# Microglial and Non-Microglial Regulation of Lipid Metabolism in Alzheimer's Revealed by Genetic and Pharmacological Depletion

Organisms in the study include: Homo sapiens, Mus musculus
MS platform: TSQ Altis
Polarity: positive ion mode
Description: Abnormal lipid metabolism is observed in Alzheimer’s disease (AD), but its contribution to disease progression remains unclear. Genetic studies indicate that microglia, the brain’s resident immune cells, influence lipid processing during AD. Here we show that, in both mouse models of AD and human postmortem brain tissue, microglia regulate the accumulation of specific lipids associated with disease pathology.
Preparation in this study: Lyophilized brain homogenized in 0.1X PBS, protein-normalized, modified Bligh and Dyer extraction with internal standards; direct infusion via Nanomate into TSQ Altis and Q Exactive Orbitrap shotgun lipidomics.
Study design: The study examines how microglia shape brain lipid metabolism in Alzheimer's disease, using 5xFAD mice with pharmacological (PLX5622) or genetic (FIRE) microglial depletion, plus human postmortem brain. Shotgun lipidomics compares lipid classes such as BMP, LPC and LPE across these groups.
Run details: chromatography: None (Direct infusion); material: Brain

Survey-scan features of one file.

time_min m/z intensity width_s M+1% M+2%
0.08 567.0 3.0e5 3 - -
0.08 716.9 3.0e5 3 - -
0.09 729.6 3.7e5 4 - -
0.11 519.2 3.8e5 51 - -
0.11 636.4 3.1e5 13 - -
0.12 597.3 3.4e5 10 - -
0.12 845.9 3.0e5 3 - -
0.13 555.8 3.5e5 11 - -
0.14 553.9 3.6e5 4 - -
0.15 625.2 3.8e5 8 - -
0.16 598.4 3.6e5 16 - -
0.16 596.5 2.9e5 4 - -
0.17 711.0 4.4e5 8 - -
0.18 559.5 3.6e5 15 - -
0.18 575.7 3.0e5 5 - -
0.19 570.8 3.3e5 5 - -
0.21 597.8 3.2e5 9 - -
0.25 651.4 4.8e5 10 - -
0.25 870.8 3.0e5 4 - -
0.26 598.9 3.7e5 7 - -
0.26 589.5 3.6e5 5 - -
0.26 627.8 3.6e5 4 - -
0.27 599.3 3.8e5 11 - -
0.28 629.7 3.1e5 4 - -
0.30 512.8 3.1e5 5 - -
0.31 627.0 3.2e5 12 - -
0.32 705.1 3.3e5 9 - -
0.33 555.9 3.5e5 7 - -
0.35 631.0 4.7e5 6 - -
0.35 528.6 3.2e5 5 - -
0.37 575.4 5.6e5 3 - -
0.37 600.4 3.2e5 27 - -
0.38 661.4 3.0e5 28 - -
0.38 660.4 3.0e5 31 - -
0.38 585.5 3.2e5 10 - -
0.38 555.4 3.0e5 8 - -
0.39 710.7 4.7e5 4 - -
0.39 544.2 4.1e5 20 - -
0.40 513.4 3.0e5 4 - -
0.40 617.0 3.0e5 11 - -
0.41 573.1 4.1e5 2 - -
0.41 685.1 3.2e5 6 - -
0.42 575.9 3.7e5 4 - -
0.42 627.4 3.4e5 13 - -
0.42 531.4 3.0e5 3 - -
0.42 650.8 3.0e5 2 - -
0.43 529.3 4.7e5 23 - -
0.43 582.7 4.0e5 4 - -
0.45 568.5 3.2e5 12 - -
0.46 511.1 3.2e5 24 - -
0.46 596.9 3.0e5 17 - -
0.47 514.1 3.1e5 3 - -
0.48 532.4 4.2e5 5 - -
0.49 748.5 7.9e5 16 - -
0.49 558.9 4.1e5 9 - -
0.49 640.7 3.2e5 13 - -
0.49 704.6 3.0e5 12 - -
0.50 515.2 4.7e5 20 - -
0.50 556.7 4.2e5 16 - -
0.50 512.4 3.7e5 23 - -
0.50 555.8 3.5e5 4 - -
0.50 513.7 3.5e5 6 - -
0.50 685.3 3.1e5 7 - -
0.50 602.0 3.0e5 7 - -
0.52 577.3 3.5e5 5 - -
0.53 595.3 3.1e5 11 - -
0.54 597.4 3.8e5 11 - -
0.54 510.7 3.9e5 5 - -
0.55 534.2 3.0e5 13 - -
0.56 572.7 3.4e5 3 - -
0.57 554.6 4.6e5 23 - -
0.57 710.3 4.5e5 10 - -
0.59 508.2 4.6e5 23 - -
0.59 513.8 3.0e5 27 - -
0.59 534.7 3.7e5 6 - -
0.59 514.4 3.0e5 14 - -
0.60 587.3 3.1e5 3 - -
0.61 556.3 3.6e5 17 - -
0.62 536.2 3.7e5 18 - -
0.63 597.9 3.8e5 10 - -
0.63 940.7 3.6e5 11 - -
0.63 514.6 3.5e5 5 - -
0.63 914.4 3.1e5 18 - -
0.64 576.0 4.5e5 7 - -
0.64 943.5 4.5e5 5 - -
0.64 559.0 4.0e5 24 - -
0.64 578.3 3.5e5 16 - -
0.64 557.7 3.4e5 32 - -
0.64 556.8 4.7e5 17 - -
0.64 598.8 4.4e5 19 - -
0.64 571.0 3.7e5 4 - -
0.64 648.9 3.6e5 6 - -
0.64 583.9 3.5e5 6 - -
0.64 744.8 3.5e5 5 - -
0.64 637.8 3.2e5 4 - -
0.65 553.7 4.4e5 19 - -
0.65 595.3 4.3e5 12 - -
0.65 598.2 4.0e5 12 - -
0.65 550.9 3.7e5 5 - -
0.65 870.1 3.6e5 6 - -
